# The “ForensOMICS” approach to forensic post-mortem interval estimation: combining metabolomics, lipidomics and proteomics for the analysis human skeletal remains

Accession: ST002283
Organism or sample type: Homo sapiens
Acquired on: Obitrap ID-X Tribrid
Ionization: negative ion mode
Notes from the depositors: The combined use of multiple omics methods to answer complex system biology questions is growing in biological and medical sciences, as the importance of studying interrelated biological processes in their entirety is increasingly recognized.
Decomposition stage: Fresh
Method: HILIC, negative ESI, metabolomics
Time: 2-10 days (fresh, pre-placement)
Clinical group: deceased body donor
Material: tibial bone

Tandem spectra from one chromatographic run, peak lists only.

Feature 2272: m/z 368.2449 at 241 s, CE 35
main peaks (over 20%): [324.0917 296.0970 224.0759 183.0494 199.0440 268.0652]
other peaks (up to 20%): [251.9976 264.1579 302.3386 277.1808 101.9491 267.8003]

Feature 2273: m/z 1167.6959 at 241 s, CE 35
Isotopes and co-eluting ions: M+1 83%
main peaks (over 20%): [1167.6958 290.0872]
other peaks (up to 20%): [179.1039 153.9438 132.9580 109.9587]

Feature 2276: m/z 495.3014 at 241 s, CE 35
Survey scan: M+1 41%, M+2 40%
main peaks (over 20%): [459.3256 162.9816 289.2947 197.0543 355.8807 184.1617]

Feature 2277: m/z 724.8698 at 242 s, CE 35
main peaks (over 20%): [248.8994 230.8699 112.9854 632.6106 134.8454 129.9861]

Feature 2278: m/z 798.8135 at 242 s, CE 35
main peaks (over 20%): [254.9158 578.6174 707.0048 112.9847 464.5098 526.4862 135.9236 135.1772 105.8468]

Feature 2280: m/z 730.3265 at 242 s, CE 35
main peaks (over 20%): [684.4352 462.2886 552.3369 594.3808 100.9334 115.9205 158.9748 379.7600 192.8680 423.2476 376.2177 110.8726]

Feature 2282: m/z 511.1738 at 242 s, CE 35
main peaks (over 20%): [333.0719 465.1689 112.9848 102.9562 238.9303 255.2387 306.9163 267.9973 317.3421 381.7385 155.8056 201.8661 377.8724]
other peaks (up to 20%): [180.8421]

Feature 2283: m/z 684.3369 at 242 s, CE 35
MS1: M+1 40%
main peaks (over 20%): [112.9850 638.4125 506.3190 616.0754 388.1775 171.8433 464.9341 112.0331]

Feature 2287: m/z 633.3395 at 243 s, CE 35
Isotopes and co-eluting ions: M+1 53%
main peaks (over 20%): [447.4084 404.7589 361.0083 181.0230 430.2729 300.3227 85.9749 238.1968 319.3810 244.7804 165.9063]

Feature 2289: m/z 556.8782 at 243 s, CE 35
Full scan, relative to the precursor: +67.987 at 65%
main peaks (over 20%): [284.9295 148.9560 216.9444 281.1408 200.7953 338.4207 96.0790 384.0681 101.0896]

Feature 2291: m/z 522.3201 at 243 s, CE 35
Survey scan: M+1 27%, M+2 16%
main peaks (over 20%): [386.6733 495.0397 373.9734 166.8224 229.7929 485.4080 151.0553]

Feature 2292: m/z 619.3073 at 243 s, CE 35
main peaks (over 20%): [100.9329 158.9747 115.9201 122.9093 104.9982 108.9435 251.1817 608.7621 415.1653 538.5275]
